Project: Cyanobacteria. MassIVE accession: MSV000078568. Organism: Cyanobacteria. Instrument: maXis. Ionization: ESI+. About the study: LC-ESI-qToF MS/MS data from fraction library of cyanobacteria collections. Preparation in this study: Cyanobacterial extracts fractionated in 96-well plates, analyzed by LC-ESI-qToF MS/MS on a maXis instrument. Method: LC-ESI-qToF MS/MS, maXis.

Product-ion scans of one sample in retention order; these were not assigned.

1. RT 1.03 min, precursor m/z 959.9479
220.086 567
311.157 522
622.413 611
640.664 641
671.180 567
686.686 522
704.079 999
782.678 701
785.247 552
787.026 567
796.233 627
812.864 671
819.825 522
825.831 537
865.686 552
872.263 716
957.965 597

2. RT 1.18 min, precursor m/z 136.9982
90.946 93
97.994 191
98.983 84
102.931 71
106.999 999
108.995 93
109.011 69
114.987 95
116.004 629
117.001 89
117.038 82
118.000 106
121.049 66
123.994 104
125.008 257
127.838 89
129.939 66
134.979 235

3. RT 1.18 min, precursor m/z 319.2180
99.049 81
114.942 66
116.971 74
134.979 59
161.962 78
162.973 999
163.972 64
164.970 78
180.986 218
182.961 69
185.925 93
193.131 71
198.992 59
207.108 76
208.951 74
216.039 81
217.848 66
240.988 633
241.993 61
242.977 120
243.772 61
256.922 74
258.995 62
289.114 78
294.223 61
302.920 71
317.210 84
319.218 221

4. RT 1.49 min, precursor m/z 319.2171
137.007 63
146.005 68
154.950 59
162.974 999
164.967 50
166.973 58
178.000 62
180.982 433
181.984 47
184.971 75
198.865 44
198.997 51
200.150 45
206.922 52
226.969 49
238.168 49
239.999 52
240.985 837
241.987 45
242.985 131
244.952 61
258.999 189
259.962 56
278.906 49
291.155 51
292.893 47
293.834 52
297.920 53
314.993 53
317.215 84

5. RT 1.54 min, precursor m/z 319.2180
84.957 57
100.998 70
149.095 56
161.135 57
162.974 676
163.147 60
164.871 56
164.971 110
165.165 53
168.812 68
173.090 48
179.960 48
180.982 301
182.906 50
184.974 49
185.106 52
197.968 59
198.994 56
199.014 56
201.066 50
237.097 49
238.983 49
240.070 57
240.986 999
241.994 170
242.984 143
258.998 245
262.880 56
273.149 70
283.188 55
309.902 80
317.123 53
317.153 55
317.186 85
317.213 64
319.222 288

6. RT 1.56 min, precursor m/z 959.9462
319.150 624
339.291 652
416.397 805
649.703 555
656.596 555
744.164 486
764.240 735
765.622 735
766.107 624
804.731 652
815.670 569
821.610 541
852.589 999
902.739 513
904.696 707
957.985 430

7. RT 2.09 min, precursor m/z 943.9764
135.115 73
434.836 64
562.500 86
659.705 68
668.666 76
700.782 63
744.652 73
808.223 71
922.008 52
939.774 74
941.538 83
943.990 999

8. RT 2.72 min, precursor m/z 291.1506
59.946 242
108.031 187
116.112 199
123.085 164
127.070 168
144.093 183
160.131 339
162.977 199
167.926 176
169.021 172
171.121 180
176.156 191
181.077 164
185.212 164
186.050 168
189.075 222
197.014 183
201.018 187
207.136 183
211.966 168
220.009 191
229.075 172
237.109 339
243.819 215
244.174 172
254.140 172
261.045 168
263.058 176
264.892 211
271.246 191
273.059 199
275.125 172
277.974 199
282.927 176
284.124 203
289.139 999

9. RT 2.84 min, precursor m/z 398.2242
105.064 229
123.103 229
135.041 224
137.096 233
138.090 233
162.089 243
184.087 252
188.140 224
198.136 224
205.108 215
222.995 224
231.146 289
252.175 275
256.967 229
259.152 229
265.053 229
269.077 275
277.042 215
284.161 238
287.168 229
290.174 999
292.157 219
299.101 271
312.198 439
313.201 341
321.127 261
322.217 355
341.123 247
352.125 271
352.224 257
358.129 243
364.029 252
372.724 219
379.967 243
381.228 275
396.222 229

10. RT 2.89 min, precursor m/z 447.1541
107.049 235
162.066 222
167.068 213
195.033 244
203.068 600
205.046 986
211.045 222
225.071 418
230.883 213
231.099 515
233.088 258
235.091 213
243.291 222
250.071 306
259.070 218
263.121 342
271.994 244
299.132 218
303.127 351
304.127 386
305.099 999
308.775 244
325.054 262
337.253 218
342.934 218
353.119 222
364.090 213
389.174 244
391.987 244
412.276 475
413.157 515
413.243 226
416.154 258
430.297 324
445.191 311
445.248 413

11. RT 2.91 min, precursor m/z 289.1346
94.966 567
119.084 381
129.992 453
135.129 587
137.962 402
151.100 443
155.001 474
157.068 515
159.083 453
175.078 391
188.141 968
190.059 608
194.106 464
197.081 432
208.100 381
211.051 432
212.084 432
212.915 391
212.990 464
226.127 422
227.091 587
229.072 371
233.066 443
238.143 474
245.182 464
246.890 505
249.147 515
255.072 391
257.050 474
259.045 391
267.044 422
273.144 381
284.127 391
287.126 999

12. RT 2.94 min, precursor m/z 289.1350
107.052 200
133.097 196
133.965 200
147.827 255
158.005 204
159.078 221
161.047 272
169.024 213
181.087 196
189.127 238
200.990 200
208.089 217
209.049 208
209.079 200
221.172 221
224.129 213
225.170 191
227.878 213
230.043 229
231.041 191
233.221 208
235.134 315
238.149 234
241.037 264
242.048 200
250.156 268
251.057 204
256.036 229
259.106 217
267.017 259
271.170 344
273.153 378
273.182 204
273.216 310
287.125 999
287.309 323

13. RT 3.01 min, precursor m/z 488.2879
118.080 317
145.107 345
170.918 310
175.096 386
177.085 282
180.002 351
183.075 282
191.106 303
193.081 324
205.987 351
219.101 310
233.160 310
271.099 296
276.185 282
291.159 303
292.162 400
300.172 289
311.344 296
321.098 296
334.684 317
337.250 289
359.155 296
400.836 289
413.265 999
415.285 303
430.122 303
430.308 282
431.279 310
443.097 296
447.734 289
452.275 372
470.286 923
471.291 434
485.242 289
485.794 338
486.256 372

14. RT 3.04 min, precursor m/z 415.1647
134.999 380
135.050 387
151.078 341
165.029 395
195.039 364
203.069 480
218.088 341
223.147 325
239.081 348
255.101 403
257.120 434
257.184 465
271.128 658
272.135 387
273.110 999
274.118 643
285.145 627
288.198 348
288.918 333
296.244 333
300.148 395
301.146 325
308.126 380
316.903 449
317.257 457
323.109 372
326.157 364
347.064 333
349.199 380
377.720 418
379.199 372
387.680 395
398.190 364
412.248 410
413.229 341
413.257 542

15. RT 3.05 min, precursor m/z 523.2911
60.903 52
111.055 39
123.081 37
163.033 38
163.114 42
167.797 48
171.118 51
184.952 42
192.106 42
192.142 41
195.066 39
217.172 41
229.069 47
247.109 43
251.168 49
255.133 42
271.089 42
272.133 42
273.145 999
274.147 98
275.152 53
277.072 51
277.176 40
284.866 41
291.162 108
293.142 41
295.080 42
315.134 53
323.152 41
388.680 42
480.471 49
494.745 44
498.502 65
503.210 40
505.163 38
507.263 45

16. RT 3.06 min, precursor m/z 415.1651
95.053 227
118.947 261
136.010 237
145.095 237
147.114 212
159.118 251
160.996 246
187.148 265
203.007 232
203.068 560
205.045 246
207.082 237
216.112 265
219.071 232
219.180 217
232.116 227
234.051 265
238.014 212
238.116 265
244.064 217
265.041 222
269.103 227
271.112 232
273.109 999
274.111 468
281.135 275
285.151 449
309.776 280
310.698 309
348.036 237
354.185 261
382.248 237
383.144 256
383.903 289
413.182 237
413.271 521

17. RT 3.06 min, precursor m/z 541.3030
103.095 37
157.096 30
167.071 40
215.139 29
221.070 30
242.094 41
246.155 34
255.056 33
266.040 29
273.146 999
274.149 217
275.156 80
277.132 31
289.117 71
289.139 177
291.159 188
291.209 31
292.157 47
293.159 35
295.132 35
332.194 31
338.965 35
343.923 35
358.107 35
400.692 37
432.950 41
462.998 39
480.474 35
480.501 33
481.488 31
483.221 31
498.490 61
507.496 32
519.489 38
528.521 48
541.308 62

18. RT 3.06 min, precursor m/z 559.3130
133.975 59
137.054 55
147.070 58
170.996 68
176.111 69
205.162 60
207.134 58
235.131 63
245.120 62
247.121 62
252.187 55
255.134 55
264.147 55
273.145 169
274.146 74
275.131 60
282.278 62
289.133 113
290.152 105
291.156 999
292.059 65
292.120 56
292.159 283
309.166 55
311.182 62
327.135 56
336.131 63
338.972 60
359.158 60
360.198 63
366.163 58
418.117 60
454.163 71
525.143 68
537.008 71
557.334 76

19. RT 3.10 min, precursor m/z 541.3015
108.058 72
108.964 67
133.885 59
174.034 59
201.063 59
229.117 95
229.150 57
230.124 71
231.130 72
247.120 55
255.142 63
263.125 61
264.053 66
270.116 57
271.131 180
273.144 999
274.146 75
279.157 64
288.137 55
289.141 922
290.143 206
291.123 81
291.149 203
294.172 57
307.199 66
315.176 78
331.100 67
339.027 60
350.677 58
354.212 63
451.715 57
480.471 89
498.987 66
507.490 59
508.012 69
539.285 141

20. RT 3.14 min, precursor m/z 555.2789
105.076 45
125.058 45
149.061 58
152.065 47
155.091 60
183.118 49
203.052 45
216.885 60
229.119 184
230.098 48
239.090 51
243.112 57
245.154 53
247.134 45
253.122 104
255.137 66
259.022 45
263.123 47
271.128 143
272.131 59
273.140 87
281.046 59
289.141 999
290.072 45
290.143 229
291.153 102
306.122 47
307.151 61
325.000 45
351.147 47
398.087 49
431.113 49
445.967 46
535.216 55
537.502 50
553.275 51

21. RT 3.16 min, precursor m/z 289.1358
105.069 57
110.107 23
113.067 22
127.009 23
140.104 21
149.057 76
150.057 32
152.038 21
159.075 28
170.076 23
189.084 28
209.121 22
213.145 23
225.101 32
226.106 22
229.083 44
229.120 357
230.085 23
230.125 61
231.136 23
239.078 22
243.097 22
244.108 43
245.104 24
247.128 49
253.120 227
254.120 65
255.139 86
256.144 31
257.116 74
268.119 22
271.131 999
271.215 22
272.136 443
273.139 201
287.127 62

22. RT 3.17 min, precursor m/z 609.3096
112.993 102
150.059 91
201.094 156
213.068 104
217.127 99
221.026 116
229.119 282
230.125 104
233.148 89
249.153 126
253.112 120
270.132 91
271.132 276
272.139 278
273.140 164
277.140 99
285.023 93
289.140 999
289.178 134
290.143 440
291.157 276
303.002 150
304.179 95
335.157 93
337.040 91
338.983 140
339.995 140
340.977 193
341.986 100
356.016 89
358.246 110
379.096 99
391.222 89
466.220 91
529.127 93
550.285 95

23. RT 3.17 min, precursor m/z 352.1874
105.045 406
106.005 406
119.078 421
121.101 481
123.910 375
127.076 496
128.034 368
135.124 368
148.079 443
152.062 368
159.123 578
161.145 428
169.018 383
171.121 586
174.094 383
178.982 398
179.052 368
185.135 601
203.143 758
207.034 398
212.177 421
222.140 413
231.133 788
247.015 361
259.166 375
262.055 436
270.196 999
273.146 909
287.110 428
288.193 616
303.204 361
305.110 413
305.208 428
332.183 383
334.176 661
338.185 390

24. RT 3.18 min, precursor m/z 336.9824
98.954 55
116.030 50
118.072 50
122.074 50
129.071 61
130.079 56
134.983 59
145.064 48
145.117 54
159.080 62
159.113 51
168.013 54
179.065 85
181.101 56
187.001 57
207.098 161
211.135 55
216.091 51
221.103 51
229.199 51
231.092 55
257.144 49
262.152 49
268.121 55
273.901 52
293.227 60
301.011 423
302.008 112
303.010 181
304.010 54
306.179 55
318.998 79
319.223 78
322.233 58
335.256 48
336.987 999

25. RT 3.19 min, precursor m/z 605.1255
149.055 24
207.102 22
229.118 143
230.126 23
231.131 22
244.106 38
245.110 26
253.117 84
271.129 160
272.136 85
273.147 43
289.140 999
290.143 121
291.148 21
301.009 21
303.003 36
305.172 22
336.987 78
338.987 78
339.170 25
340.975 25
341.991 20

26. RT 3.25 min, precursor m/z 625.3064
110.149 492
161.051 593
165.057 340
171.087 355
214.010 376
229.114 333
233.084 427
242.115 463
249.096 369
261.108 941
275.119 586
277.155 362
281.136 463
293.134 593
309.117 376
311.136 398
314.932 340
320.114 347
321.101 340
321.172 376
327.106 434
356.222 384
359.168 478
359.209 449
383.166 347
393.191 818
404.203 427
419.175 391
445.097 362
489.279 347
493.245 999
493.320 384
494.293 369
591.312 565
593.274 362
623.302 558

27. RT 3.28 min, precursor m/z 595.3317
139.070 525
151.080 210
153.019 189
155.091 210
174.031 206
207.145 227
219.068 185
222.125 185
236.108 193
239.056 327
249.140 189
262.161 260
265.144 289
297.087 185
301.197 218
319.203 214
321.180 223
333.207 340
347.182 365
361.200 348
376.213 210
395.320 201
404.270 185
405.228 441
411.138 210
431.243 999
432.241 289
438.246 239
446.249 256
447.254 206
451.224 248
463.263 382
515.839 260
543.323 197
592.318 193
593.333 437

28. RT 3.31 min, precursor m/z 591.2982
143.038 437
151.046 446
157.061 485
169.013 475
179.103 456
184.982 485
235.129 475
237.042 475
237.093 475
243.102 543
249.142 708
257.117 446
261.152 572
265.167 456
281.036 446
281.062 446
291.151 446
303.155 737
327.151 562
331.201 485
346.185 475
347.179 727
364.181 534
369.205 466
381.278 466
405.228 475
431.240 999
433.033 514
445.265 446
452.951 475
485.251 504
487.230 475
531.282 514
559.312 466
563.332 708
589.292 534

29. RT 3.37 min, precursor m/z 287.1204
84.971 335
106.085 309
123.039 329
135.057 421
147.041 375
147.987 322
155.103 447
159.035 342
161.188 335
162.051 329
205.122 355
220.905 381
220.929 348
221.106 408
223.777 316
227.178 401
229.277 309
240.916 316
241.125 316
245.057 362
246.105 355
247.135 375
251.199 335
252.105 335
252.206 355
256.074 408
256.141 716
257.149 362
269.110 999
270.117 322
270.180 348
271.131 782
271.201 309
272.134 447
285.146 618
285.276 375

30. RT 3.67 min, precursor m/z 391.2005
107.100 84
116.060 79
118.971 88
148.050 89
149.026 84
151.040 189
167.060 89
175.154 91
179.069 89
187.071 93
191.068 999
193.087 104
193.158 107
197.129 84
229.079 132
235.134 86
245.113 306
247.130 203
275.122 101
281.182 88
285.134 81
296.124 99
303.113 104
303.157 84
305.126 139
338.178 88
339.189 104
342.188 86
343.141 93
348.968 86
355.188 121
356.181 142
357.201 169
371.183 91
389.190 172
391.205 96

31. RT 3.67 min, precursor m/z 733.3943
112.915 111
121.101 113
123.039 116
127.004 131
137.049 145
181.056 109
185.006 116
191.065 385
195.100 111
197.092 129
207.035 151
207.101 227
212.077 162
229.077 156
241.079 111
244.089 118
247.095 218
247.162 118
261.109 149
262.071 109
279.124 129
291.089 158
312.148 131
352.345 120
359.155 118
367.209 314
373.171 194
389.193 603
390.195 138
391.205 999
392.203 127
417.165 125
437.201 274
445.282 125
447.031 120
535.667 109

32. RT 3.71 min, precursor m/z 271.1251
81.874 815
107.919 766
123.079 866
125.092 716
137.091 882
143.069 733
143.087 866
143.162 815
161.027 749
164.000 733
168.060 999
169.101 799
171.118 965
181.053 882
183.798 849
188.023 733
198.114 766
213.158 782
217.096 716
222.137 832
223.087 999
223.207 832
227.022 832
232.107 999
236.864 733
238.119 949
246.136 799
251.101 832
269.064 799

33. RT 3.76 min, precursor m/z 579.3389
139.074 131
151.073 204
219.101 123
250.160 111
261.150 210
291.194 113
293.166 156
319.181 138
321.173 180
323.178 111
345.200 667
346.202 220
359.216 168
361.156 117
377.231 366
378.239 117
387.215 331
421.256 138
432.242 172
445.258 146
463.272 146
477.280 212
478.281 129
489.289 224
512.319 148
513.326 178
515.299 441
516.309 190
517.298 160
529.313 208
530.307 135
543.334 121
547.321 999
548.333 170
549.314 115
577.330 426

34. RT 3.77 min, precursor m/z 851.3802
174.128 85
187.034 87
193.122 87
207.036 75
220.080 93
223.245 85
241.082 79
271.095 83
274.085 77
280.285 95
287.124 89
291.110 79
294.916 77
297.135 99
349.106 83
351.389 95
375.252 83
387.174 75
389.096 100
390.200 75
391.191 89
415.211 87
420.835 77
434.263 108
436.246 104
437.084 87
437.194 999
438.200 244
439.292 112
453.163 79
458.129 102
560.666 99
562.179 83
580.514 79
775.422 95
809.701 108

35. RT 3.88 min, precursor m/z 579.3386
145.098 167
149.068 109
151.073 123
163.120 113
177.088 117
189.084 103
204.143 113
207.134 135
217.120 105
220.110 115
234.055 103
261.144 105
264.089 107
287.151 131
293.144 107
320.157 107
321.146 113
331.133 115
335.195 147
345.217 137
347.182 107
349.198 167
365.151 103
387.217 200
397.960 111
419.245 383
429.049 103
444.296 111
445.258 190
446.245 107
529.305 113
530.325 133
547.320 163
559.465 105
577.186 105
577.334 999

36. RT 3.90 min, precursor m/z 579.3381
121.106 194
127.108 198
149.090 215
177.085 207
179.101 207
193.116 288
221.073 198
244.952 220
254.113 228
266.150 224
272.158 245
276.162 237
277.147 198
291.192 198
305.179 375
313.180 202
318.247 245
325.079 198
328.999 215
336.190 202
345.210 340
349.205 228
369.369 224
376.219 220
377.194 228
387.210 194
419.239 465
422.258 220
447.276 211
462.215 211
493.193 228
537.193 202
538.268 198
559.757 194
576.326 271
577.336 999

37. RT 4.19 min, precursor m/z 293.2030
95.086 75
123.081 67
144.126 73
151.075 73
151.109 63
151.991 71
153.169 61
158.123 69
160.130 121
161.095 71
171.116 76
173.134 72
179.000 59
181.128 65
187.001 73
189.086 89
195.175 64
197.065 68
199.053 68
204.092 95
206.092 61
207.100 65
221.150 65
223.126 61
225.113 83
232.923 61
245.123 71
257.187 116
273.217 99
275.207 72
280.055 68
291.087 61
291.159 103
291.193 193
291.240 65
293.207 999

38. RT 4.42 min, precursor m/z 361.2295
96.049 314
107.085 288
125.056 301
139.112 288
144.088 307
146.066 288
150.103 288
167.132 275
171.119 275
181.115 403
187.110 435
188.061 333
195.108 282
196.136 506
197.137 397
202.165 295
224.162 442
226.951 391
238.176 307
244.167 391
247.159 288
260.170 288
277.202 295
278.213 307
285.147 391
288.238 295
295.217 320
314.152 397
317.250 295
318.241 602
327.227 500
327.931 307
332.220 999
340.117 282
347.251 371
359.231 487

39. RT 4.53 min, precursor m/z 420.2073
137.057 146
159.040 147
167.065 132
177.089 130
178.100 177
179.065 602
194.086 128
199.068 147
206.091 160
211.064 108
219.095 999
220.103 342
223.105 114
234.121 114
238.084 170
247.127 182
253.105 229
267.171 102
275.113 167
287.158 531
288.164 137
290.144 130
309.203 436
311.126 120
313.144 298
331.151 843
332.156 328
345.419 127
358.169 147
359.223 137
374.207 458
385.232 114
401.224 173
403.206 182
417.211 156
418.223 139

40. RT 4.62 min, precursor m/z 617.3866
116.991 157
121.106 76
131.007 81
145.016 64
174.026 83
175.033 91
181.088 80
195.104 75
211.072 91
215.100 102
216.108 84
239.091 72
245.107 115
251.079 89
257.107 138
287.347 87
307.179 72
309.209 108
313.170 145
314.283 81
315.194 73
326.164 76
331.184 999
332.192 274
334.201 67
345.279 83
351.214 81
361.187 78
425.249 72
461.270 92
485.966 72
497.174 84
532.287 81
561.152 87
567.336 70
615.372 67
